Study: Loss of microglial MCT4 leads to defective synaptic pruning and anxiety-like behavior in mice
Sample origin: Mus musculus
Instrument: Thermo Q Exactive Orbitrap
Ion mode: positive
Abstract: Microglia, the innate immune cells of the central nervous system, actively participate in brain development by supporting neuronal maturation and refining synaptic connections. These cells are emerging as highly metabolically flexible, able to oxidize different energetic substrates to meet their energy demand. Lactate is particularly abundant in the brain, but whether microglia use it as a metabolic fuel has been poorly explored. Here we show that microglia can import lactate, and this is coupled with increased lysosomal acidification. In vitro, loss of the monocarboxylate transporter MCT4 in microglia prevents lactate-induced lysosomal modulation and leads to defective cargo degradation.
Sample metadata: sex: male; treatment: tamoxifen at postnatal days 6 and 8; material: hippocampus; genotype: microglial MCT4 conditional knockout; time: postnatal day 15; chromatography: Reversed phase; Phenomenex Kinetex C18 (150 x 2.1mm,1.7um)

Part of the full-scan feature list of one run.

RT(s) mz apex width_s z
103 139.076 9.1e4 40 -
103 326.920 6.5e4 12 -
103 157.086 5.9e4 5 -
103 158.992 5.4e4 12 -
103 193.122 3.2e4 5 -
104 319.137 5.1e5 1 -
104 103.050 1.1e5 70 -
104 107.070 1.1e5 11 -
104 326.967 1.0e5 2 -
104 231.171 9.3e4 1 -
104 165.091 5.0e4 8 -
104 83.517 4.9e4 16 -
104 143.981 4.9e4 11 -
104 132.048 4.8e4 45 -
104 137.096 4.8e4 48 -
104 234.170 4.2e4 9 -
104 129.959 3.6e4 14 -
104 85.028 3.4e4 10 -
104 155.991 5.9e5 10 1
104 200.996 5.9e5 6 -
104 140.986 5.8e5 12 -
104 110.016 3.3e5 5 -
104 141.983 3.1e5 67 -
104 181.988 2.6e5 7 -
104 154.983 2.4e5 4 -
104 654.183 2.0e5 2 -
104 157.083 1.7e5 2 -
104 229.137 1.5e5 2 -
104 542.487 1.4e5 2 -
104 111.023 1.3e5 4 -
104 222.149 1.1e5 2 -
104 813.228 9.8e4 2 2
104 148.112 8.1e4 2 -
104 120.081 6.9e4 3 -
104 180.160 6.8e4 5 -
104 195.138 6.1e4 23 -
104 155.001 5.3e4 9 -
104 86.097 5.3e4 10 -
104 167.982 4.4e4 9 -
104 160.984 4.2e4 7 -
104 152.071 4.1e4 9 -
104 116.524 3.6e4 3 -
104 151.112 3.4e4 9 -
104 542.822 4.8e5 2 -
104 650.985 4.7e5 2 -
104 651.185 3.9e5 2 -
104 542.655 3.1e5 2 3
104 135.102 2.8e5 1 -
104 650.784 2.5e5 2 -
104 651.386 2.4e5 2 -
104 363.163 2.3e5 1 -
104 225.110 1.9e5 2 -
104 813.480 1.8e5 2 2
104 195.994 1.8e5 12 -
104 651.586 1.4e5 2 -
104 545.487 1.4e5 1 -
104 113.017 1.2e5 11 -
104 545.320 1.2e5 2 3
104 654.585 9.8e4 2 -
104 167.107 9.1e4 6 -
104 89.060 8.1e4 6 -
104 158.097 6.9e4 2 -
104 817.478 6.6e4 2 -
104 113.036 6.5e4 7 -
104 201.991 6.5e4 11 -
104 135.992 5.6e4 11 -
104 136.076 5.5e4 10 -
104 285.266 5.4e4 1 -
104 329.918 5.1e4 5 -
104 143.107 4.9e4 54 -
104 190.979 4.4e4 4 -
104 109.065 4.0e4 37 -
105 68.993 3.3e5 7 -
105 90.507 1.5e5 6 -
105 99.081 9.7e4 14 -
105 112.520 7.9e4 3 -
105 446.260 2.6e5 1 -
105 144.066 7.4e4 2 -
105 125.082 4.6e4 10 -
105 183.986 1.3e5 10 -
105 190.090 1.1e5 1 -
105 279.170 7.1e4 1 -
105 162.128 4.3e4 4 -
105 166.991 4.0e4 8 -
105 241.216 3.3e4 2 -
106 114.091 4.3e5 3 -
106 88.509 2.8e5 6 -
106 155.987 2.1e5 9 -
106 91.505 6.8e4 11 -
106 838.450 6.0e4 2 -
106 132.066 3.7e4 5 -
106 171.149 5.4e5 70 -
106 176.144 4.4e5 4 1
106 68.993 3.7e5 2 -
106 158.986 3.0e5 8 -
106 109.524 2.8e5 8 -
106 159.084 2.5e5 67 -
106 91.006 2.4e5 6 -
106 97.969 2.3e5 19 -
106 124.087 2.1e5 5 -
106 355.876 1.6e5 10 -
106 182.994 1.4e5 18 -
106 180.101 9.7e4 3 -
106 139.998 7.5e4 2 -
106 112.519 6.6e4 5 -
106 211.133 6.4e4 21 -
106 94.546 6.0e4 8 -
106 199.001 5.3e4 6 -
106 132.987 5.1e4 31 -
106 173.030 4.6e4 1 -
106 129.091 4.0e4 6 -
106 123.117 3.5e4 5 -
106 149.097 3.3e4 2 -
106 153.994 4.3e5 9 -
106 113.071 3.6e5 40 -
106 90.009 3.2e5 10 -
106 212.012 2.7e5 6 -
106 215.125 1.1e5 2 -
106 227.010 1.1e5 6 -
106 119.025 1.0e5 6 -
106 174.999 9.4e4 7 -
106 164.144 8.5e4 6 -
106 142.123 7.9e4 2 -
106 179.014 7.4e4 8 -
106 174.128 5.9e4 4 -
106 143.071 5.2e4 4 -
106 197.117 4.9e4 10 -
106 124.957 3.7e4 5 -
106 124.051 3.7e4 7 -
106 250.972 3.3e4 6 -
107 169.978 5.0e5 20 -
107 239.175 3.0e5 4 1
107 185.115 2.7e5 12 -
107 181.015 2.1e5 11 -
107 167.999 2.0e5 9 -
107 122.097 1.9e5 11 -
107 188.128 1.3e5 1 -
107 137.000 9.6e4 8 -
107 178.159 9.3e4 3 -
107 164.067 9.1e4 8 -
107 143.011 8.8e4 7 -
107 124.544 7.1e4 9 -
107 251.126 5.9e4 3 -
107 111.055 5.7e4 26 -
107 97.040 5.5e4 10 -
107 169.006 5.0e4 8 -
107 150.996 4.5e4 11 -
107 327.881 4.3e4 2 -
107 182.996 3.9e4 4 -
107 70.065 3.5e4 2 -
107 215.979 2.6e5 2 -
107 118.032 1.3e5 3 -
107 89.008 8.6e4 6 -
107 103.955 6.6e4 7 -
107 172.153 5.2e4 39 -
107 190.958 5.2e4 9 -
107 234.170 3.7e4 6 -
107 104.016 2.8e4 4 -
107 91.006 2.8e5 4 -
107 223.142 2.4e5 1 -
107 108.023 4.0e4 2 -
107 149.988 3.1e4 4 -
108 88.509 2.5e5 4 -
108 171.100 2.1e5 8 -
108 74.097 1.5e5 8 -
108 110.026 8.7e4 9 -
108 145.986 8.2e4 7 -
108 97.065 7.5e4 5 -
108 183.020 6.2e4 8 -
108 165.983 6.2e4 9 -
108 209.116 3.3e4 3 -
108 140.015 2.8e4 3 -
108 83.058 5.8e5 3 -
108 110.519 5.7e5 8 -
108 199.015 5.7e5 8 1
108 212.144 3.6e5 73 -
108 213.983 3.5e5 6 -
108 68.993 3.1e5 2 -
108 110.023 3.1e5 5 -
108 194.022 2.5e5 6 -
108 111.023 1.3e5 2 -
108 178.991 9.7e4 11 -
108 157.006 8.9e4 8 -
108 183.010 8.2e4 7 -
108 202.126 8.1e4 3 -
108 132.035 7.5e4 7 -
108 222.017 7.2e4 5 -
108 242.022 6.9e4 7 -
108 70.048 5.7e4 7 -
108 124.059 5.1e4 7 -
108 110.029 4.8e4 5 -
108 140.068 4.8e4 5 -
108 111.081 4.6e4 5 -
108 85.028 4.5e4 4 -
108 114.017 4.1e4 4 -
108 109.076 3.5e4 4 -
108 225.149 3.3e4 6 -
108 193.123 3.2e4 5 -
108 135.081 4.4e5 2 -
108 180.045 4.3e5 6 -
